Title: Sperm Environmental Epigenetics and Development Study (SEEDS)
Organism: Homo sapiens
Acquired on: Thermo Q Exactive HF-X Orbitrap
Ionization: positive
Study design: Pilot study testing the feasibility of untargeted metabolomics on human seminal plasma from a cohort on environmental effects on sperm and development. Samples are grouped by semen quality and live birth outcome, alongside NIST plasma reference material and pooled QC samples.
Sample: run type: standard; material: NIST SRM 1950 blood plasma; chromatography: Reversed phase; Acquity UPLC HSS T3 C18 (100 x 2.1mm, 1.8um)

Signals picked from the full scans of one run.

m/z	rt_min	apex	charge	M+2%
88.9910	1.09	2.1e5	-	-
207.9664	1.12	2.6e6	-	-
199.0080	1.12	1.5e6	-	-
173.0785	1.12	1.3e6	-	-
189.9559	1.12	1.0e6	-	-
138.0527	1.12	8.5e5	-	-
217.0187	1.12	7.0e5	-	-
231.0341	1.12	2.6e5	-	-
229.1546	1.14	3.9e6	1	-
131.0340	1.14	1.1e6	-	-
130.9819	1.14	1.0e6	-	-
221.0645	1.14	9.8e5	-	-
280.1389	1.16	4.6e6	1	-
262.1283	1.16	4.1e6	-	-
157.0472	1.16	1.9e6	-	-
199.0826	1.16	1.3e6	-	-
298.0818	1.16	1.3e6	-	-
171.0260	1.16	9.8e5	-	-
102.1278	1.16	9.2e5	-	-
181.0721	1.16	8.7e5	-	-
152.0707	1.16	6.8e5	-	-
300.0609	1.16	6.1e5	-	-
171.0628	1.16	5.4e5	-	-
135.0441	1.16	4.9e5	-	-
157.0722	1.16	4.2e5	-	-
216.1230	1.16	3.0e5	-	-
99.0553	1.16	2.5e5	-	-
153.0531	1.16	2.4e5	-	-
142.0248	1.19	2.1e6	-	-
114.0299	1.19	6.2e5	-	-
128.0454	1.19	3.6e5	-	-
149.9611	1.21	7.3e6	-	-
118.9427	1.21	6.5e6	-	-
129.0183	1.24	6.2e6	-	-
139.0027	1.24	3.4e6	-	-
147.0289	1.24	2.8e6	-	-
292.9588	1.24	1.5e6	-	-
291.9510	1.24	1.3e6	-	-
276.9866	1.24	1.2e6	-	-
157.0133	1.24	1.1e6	-	-
175.0238	1.24	1.0e6	-	-
111.0078	1.24	1.0e6	-	-
193.0343	1.24	7.6e5	-	-
236.9981	1.24	5.5e5	-	-
134.0049	1.24	3.8e5	-	-
174.0288	1.24	1.8e5	-	-
282.1196	1.26	4.4e6	-	-
123.0554	1.26	4.1e6	-	-
280.9953	1.26	1.7e5	-	-
125.0599	1.26	1.6e5	-	-
144.9976	1.29	3.4e6	-	-
143.0316	1.29	1.8e6	-	-
175.0018	1.29	1.1e6	-	-
144.0014	1.29	3.4e5	-	-
167.0314	1.29	3.2e5	-	-
72.9371	1.29	3.0e5	-	-
156.0655	1.29	2.3e5	-	-
108.0443	1.29	1.6e5	-	-
141.0911	1.29	1.6e5	-	-
159.0653	1.29	1.4e5	-	-
140.0327	1.29	1.2e5	-	-
125.9611	1.31	1.4e6	-	-
138.9914	1.31	7.0e5	-	-
141.0536	1.31	2.5e5	-	-
155.0316	1.31	2.0e5	-	-
131.9819	1.31	1.3e5	-	-
172.0403	1.34	5.5e6	-	-
108.9584	1.34	2.1e6	-	-
140.9401	1.34	3.1e5	-	-
158.9641	1.34	2.9e5	-	-
126.9245	1.34	2.2e5	-	-
118.9427	1.36	8.8e6	-	-
130.9819	1.36	1.3e6	-	-
127.1231	1.36	4.7e5	-	-
203.2230	1.36	3.6e5	-	-
152.0706	1.36	2.8e5	-	-
145.9975	1.36	2.6e5	-	-
165.9765	1.36	2.1e5	-	-
178.9750	1.36	2.1e5	-	-
336.9311	1.36	1.4e5	-	-
223.0572	1.36	1.3e5	-	-
203.0162	1.36	1.2e5	-	-
154.0475	1.39	3.2e6	-	-
114.0551	1.39	1.7e6	-	-
157.0472	1.39	7.4e5	-	-
139.0503	1.39	7.1e5	-	-
131.9504	1.39	4.8e5	-	-
136.0482	1.39	3.7e5	-	-
156.1018	1.39	1.6e5	-	-
313.1433	1.39	1.5e5	-	-
223.0700	1.39	1.4e5	-	-
137.0962	1.39	1.3e5	-	-
118.1251	1.39	1.3e5	-	-
181.0836	1.39	1.3e5	-	-
84.0444	1.41	8.7e6	1	-
129.0523	1.41	7.1e6	-	-
229.9746	1.41	4.5e6	-	-
131.0533	1.41	4.4e6	-	-
96.0444	1.41	1.8e6	-	-
214.0022	1.41	1.6e6	-	-
231.0838	1.41	1.5e6	-	-
174.0138	1.41	1.2e6	-	-
126.0550	1.41	8.2e5	-	-
201.0370	1.41	2.3e5	-	-
141.0533	1.41	1.4e5	-	-
179.0001	1.41	1.2e5	-	-
145.9666	1.44	2.4e5	-	-
104.9662	1.44	1.6e5	-	-
153.9671	1.44	1.5e5	-	-
148.0969	1.47	7.0e6	-	-
162.0761	1.47	1.2e6	-	-
132.0656	1.47	1.1e6	-	-
199.9434	1.47	2.3e5	-	-
213.9590	1.47	1.5e5	-	-
107.9728	1.47	1.4e5	-	-
107.0524	1.47	1.1e5	-	-
103.0390	1.49	3.5e6	-	-
147.0030	1.49	1.6e6	-	-
186.9915	1.49	1.3e6	-	-
202.9638	1.49	9.9e5	-	-
223.0207	1.49	3.5e5	-	-
204.9643	1.49	2.3e5	-	-
251.1365	1.49	1.8e5	-	-
125.0210	1.52	9.7e6	-	-
168.0634	1.52	2.7e5	-	-
158.9639	1.54	2.3e5	-	-
123.0441	1.57	2.0e6	-	-
115.0503	1.57	1.1e6	-	-
91.0543	1.57	6.7e5	-	-
101.0234	1.59	4.4e6	-	-
115.0391	1.59	2.1e6	-	-
226.0439	1.59	8.5e5	-	-
138.0527	1.59	8.0e5	-	-
227.0221	1.59	6.4e5	-	-
202.1185	1.59	5.2e5	-	-
166.9865	1.59	4.7e5	-	-
160.9645	1.59	3.2e5	-	-
89.9625	1.59	3.2e5	-	-
196.9199	1.59	2.0e5	-	-
232.9591	1.59	1.8e5	-	-
129.0911	1.59	1.7e5	-	-
72.0445	1.59	1.7e5	-	-
108.0441	1.59	1.7e5	-	-
129.1387	1.59	1.5e5	-	-
166.9486	1.59	1.4e5	-	-
177.9926	1.59	1.2e5	-	-
121.0649	1.61	5.1e6	-	-
134.9965	1.61	4.5e6	-	-
153.1275	1.61	4.3e6	-	-
167.9716	1.61	3.6e6	-	-
172.9925	1.61	2.7e6	-	-
137.0598	1.61	2.5e6	-	-
107.0492	1.61	2.3e6	-	-
109.0649	1.61	1.3e6	-	-
153.9560	1.61	1.2e6	-	-
281.0509	1.61	9.9e5	-	-
138.9914	1.61	9.2e5	-	-
139.0183	1.61	8.9e5	-	-
124.0394	1.61	6.3e5	-	-
158.9768	1.61	5.0e5	-	-
108.0808	1.61	4.8e5	-	-
139.0390	1.61	4.0e5	-	-
171.9963	1.61	3.1e5	-	-
226.0600	1.61	2.4e5	-	-
192.9723	1.61	2.4e5	-	-
125.0234	1.61	2.3e5	-	-
166.0862	1.61	2.3e5	-	-
227.0397	1.61	2.3e5	-	-
481.8903	1.61	2.1e5	-	-
174.9851	1.61	2.0e5	-	-
126.9983	1.61	1.9e5	-	-
170.0964	1.61	1.7e5	-	-
300.0785	1.61	1.7e5	-	-
179.0001	1.61	1.7e5	-	-
156.1005	1.61	1.6e5	-	-
160.9600	1.61	1.5e5	-	-
161.0961	1.61	1.5e5	-	-
112.0870	1.61	1.5e5	-	-
140.0335	1.61	1.3e5	-	-
118.9427	1.64	8.9e6	-	-
116.9860	1.64	6.1e6	-	-
130.9819	1.64	1.3e6	-	-
161.9728	1.64	1.2e6	-	-
139.9767	1.64	8.4e5	-	-
141.0139	1.64	7.2e5	-	-
154.9819	1.64	6.6e5	-	-
106.9631	1.64	5.3e5	-	-
245.9488	1.64	4.5e5	-	-
206.0482	1.64	4.2e5	-	-
301.0583	1.64	3.1e5	-	-
170.9971	1.64	2.8e5	-	-
178.9566	1.64	2.3e5	-	-
173.9924	1.64	2.3e5	-	-
140.9525	1.64	2.1e5	-	-
127.1119	1.64	1.9e5	-	-
124.9533	1.64	1.7e5	-	-
188.0079	1.64	1.7e5	-	-
226.0637	1.64	1.6e5	-	-
107.9725	1.64	1.6e5	-	-
122.0965	1.64	1.5e5	-	-
139.9515	1.64	1.3e5	-	-
141.0025	1.64	1.3e5	-	-
181.0289	1.64	1.3e5	-	-
104.0343	1.64	1.3e5	-	-
107.0009	1.66	1.4e5	-	-
128.9866	1.66	1.4e5	-	-
90.9477	1.68	5.3e6	-	-
111.0233	1.68	1.8e6	-	-
222.9748	1.68	4.4e5	-	-
143.0541	1.68	2.8e5	-	-
169.0471	1.68	2.1e5	-	-
113.0961	1.68	1.8e5	-	-
200.1281	1.71	9.1e5	-	-
158.9641	1.71	2.7e5	-	-
205.0119	1.71	1.9e5	-	-
150.9651	1.71	1.8e5	-	-
241.9175	1.71	1.7e5	-	-
267.0585	1.74	4.5e6	-	-
100.0757	1.74	1.0e6	-	-
143.0697	1.74	2.8e5	-	-
113.0575	1.76	1.7e6	-	-
175.0273	1.76	9.4e5	-	-
138.9915	1.76	7.9e5	-	-
191.0000	1.76	7.0e5	-	-
152.9975	1.76	3.8e5	-	-
159.9459	1.76	1.8e5	-	-
107.9727	1.76	1.6e5	-	-
213.9590	1.76	1.5e5	-	-
117.1023	1.76	1.2e5	-	-
102.1278	1.79	1.1e6	-	-
225.0668	1.79	2.1e5	-	-
208.9591	1.79	2.0e5	-	-
93.9560	1.79	1.7e5	-	-
155.1067	1.79	1.7e5	-	-
155.0315	1.79	1.5e5	-	-
122.0601	1.79	1.5e5	-	-
133.0990	1.81	2.8e6	-	-
262.0377	1.81	9.9e5	-	-
115.0754	1.81	9.1e5	-	-
186.0119	1.81	1.9e5	-	-
106.0041	1.81	1.3e5	-	-
87.0440	1.83	2.9e6	-	-
369.3514	1.83	1.6e5	-	-
223.0572	1.83	1.4e5	-	-
181.0835	1.83	1.2e5	-	-
245.0630	1.86	1.5e6	-	-
159.0288	1.86	1.4e6	-	-
344.1337	1.86	2.4e5	-	-
141.0183	1.86	1.9e5	-	-
156.1006	1.86	1.4e5	-	-
154.0475	1.88	7.2e6	-	-
105.0547	1.88	6.1e6	-	-
207.0175	1.88	4.2e6	-	-
132.0657	1.88	2.8e6	-	-
203.9715	1.88	2.6e6	-	-
221.9820	1.88	2.5e6	-	-
133.0334	1.88	2.5e6	-	-
88.0474	1.88	1.6e6	-	-
101.0597	1.88	1.4e6	-	-
213.0236	1.88	1.4e6	-	-
235.9976	1.88	1.3e6	-	-
202.9840	1.88	9.4e5	-	-
143.0018	1.88	9.4e5	-	-
206.9797	1.88	8.3e5	-	-
199.0080	1.88	7.2e5	-	-
193.9872	1.88	6.3e5	-	-
193.0288	1.88	5.6e5	-	-
175.9767	1.88	5.2e5	-	-
162.0543	1.88	3.9e5	-	-
167.0300	1.88	3.1e5	-	-
120.0657	1.88	1.8e5	-	-
80.9479	1.88	1.7e5	-	-
101.0962	1.91	2.9e6	1	-
130.9818	1.91	1.0e6	-	-
136.0482	1.91	3.8e5	-	-
158.9642	1.91	2.2e5	-	-
78.9971	1.91	1.6e5	-	-
167.0308	1.91	1.6e5	-	-
154.0839	1.93	9.8e6	1	-
126.0550	1.93	8.4e5	-	-
195.9665	1.93	3.6e5	-	-
139.0391	1.93	3.4e5	-	-
112.0394	1.93	2.9e5	-	-
117.9348	1.93	2.5e5	-	-
170.0965	1.93	1.4e5	-	-
176.0658	1.95	4.1e6	-	-
225.0429	1.95	2.0e6	-	-
232.0266	1.95	1.1e6	-	-
87.0935	1.95	8.0e5	-	-
115.1118	1.95	4.3e5	-	-
73.0285	1.95	3.8e5	-	-
88.0838	1.95	2.3e5	-	-
119.9432	1.95	2.2e5	-	-
282.0505	1.95	2.1e5	-	-
143.1067	1.95	1.6e5	-	-
73.0469	1.95	1.6e5	-	-
129.0911	1.95	1.4e5	-	-
185.9279	1.95	1.4e5	-	-
162.0761	1.95	1.3e5	-	-
297.0823	1.97	6.5e6	-	-
225.0604	1.97	2.3e6	-	-
127.0390	1.97	1.7e6	-	-
309.0264	1.97	1.1e6	-	-
207.0321	1.97	4.4e5	-	-
154.1308	1.97	4.4e5	-	-
137.0598	1.97	4.1e5	-	-
247.0578	1.97	3.7e5	-	-
106.9920	1.97	2.5e5	-	-
208.9590	1.97	2.2e5	-	-
196.9200	1.97	2.0e5	-	-
102.9719	1.97	1.8e5	-	-
391.2841	1.97	1.6e5	-	-
301.1421	1.97	1.3e5	-	-
155.0815	1.97	1.3e5	-	-
91.0390	2.00	5.2e6	1	-
171.0628	2.00	3.3e5	-	-
162.9528	2.00	1.4e5	-	-
127.0367	2.05	8.1e6	-	-
204.9794	2.05	4.5e6	-	-
189.0071	2.05	3.8e6	-	-
105.0547	2.05	1.3e6	-	-
207.0176	2.05	1.1e6	-	-
86.9928	2.07	2.3e5	-	-
202.9637	2.07	1.4e5	-	-
172.9925	2.10	2.3e6	-	-
86.0601	2.10	1.2e6	-	-
108.0421	2.10	6.9e5	-	-
74.0682	2.10	5.4e5	-	-
88.9525	2.10	4.9e5	-	-
188.9882	2.10	2.3e5	-	-
117.9458	2.10	2.0e5	-	-
123.9455	2.12	1.6e6	-	-
97.0077	2.12	1.0e6	-	-
107.9505	2.12	9.0e5	-	-
140.9491	2.12	4.3e5	-	-
124.9739	2.12	4.2e5	-	-
158.9641	2.12	2.8e5	-	-
167.0314	2.12	2.7e5	-	-
181.9509	2.12	2.4e5	-	-
123.0139	2.12	1.9e5	-	-
150.9648	2.12	1.7e5	-	-
124.9533	2.12	1.5e5	-	-
144.9474	2.12	1.4e5	-	-
369.3516	2.12	1.3e5	-	-
128.9867	2.12	1.3e5	-	-
129.9858	2.12	1.3e5	-	-
94.0652	2.12	1.1e5	-	-
118.9427	2.15	8.9e6	-	-
177.9562	2.15	2.6e6	-	-
227.9383	2.15	1.5e6	-	-
130.9820	2.15	1.2e6	-	-
113.0190	2.15	8.5e5	-	-
147.9658	2.15	6.1e5	-	-
163.9403	2.15	5.7e5	-	-
134.9869	2.15	3.4e5	-	-
231.9332	2.15	3.4e5	-	-
190.9962	2.15	3.3e5	-	-
135.9565	2.15	3.1e5	-	-
184.9694	2.15	3.0e5	-	-
203.9384	2.15	2.4e5	-	-
93.9560	2.15	1.6e5	-	-
183.9122	2.15	1.6e5	-	-
156.1020	2.15	1.3e5	-	-
121.0285	2.15	1.3e5	-	-
336.9312	2.15	1.2e5	-	-
179.0002	2.15	1.1e5	-	-
122.9768	2.15	1.1e5	-	-
140.0340	2.15	1.0e5	-	-
177.1023	2.17	7.8e6	1	-
134.1176	2.17	6.2e6	-	-
148.9759	2.17	3.5e6	-	-
164.9482	2.17	2.4e6	-	-
130.9653	2.17	2.0e6	-	-
135.9455	2.17	1.7e6	-	-
199.0843	2.17	1.5e6	-	-
113.0576	2.17	1.1e6	-	-
105.9349	2.17	1.1e6	-	-
146.9376	2.17	1.0e6	-	-
105.0034	2.17	9.6e5	-	-
213.9227	2.17	8.7e5	-	-
138.9915	2.17	7.8e5	-	-
134.9579	2.17	7.7e5	-	-
147.9572	2.17	5.2e5	-	-
191.0001	2.17	5.0e5	-	-
116.9474	2.17	5.0e5	-	-
116.9663	2.17	4.6e5	-	-
125.0027	2.17	4.3e5	-	-
193.0019	2.17	3.4e5	-	-
189.0007	2.17	3.1e5	-	-
217.9540	2.17	2.8e5	-	-
99.0033	2.17	2.2e5	-	-
241.9176	2.17	1.6e5	-	-
174.9850	2.17	1.6e5	-	-
126.9245	2.17	1.5e5	-	-
248.9005	2.17	1.4e5	-	-
309.2034	2.17	1.3e5	-	-
104.9746	2.17	1.3e5	-	-
126.9983	2.17	1.3e5	-	-
129.1388	2.17	1.3e5	-	-
104.0343	2.17	1.0e5	-	-
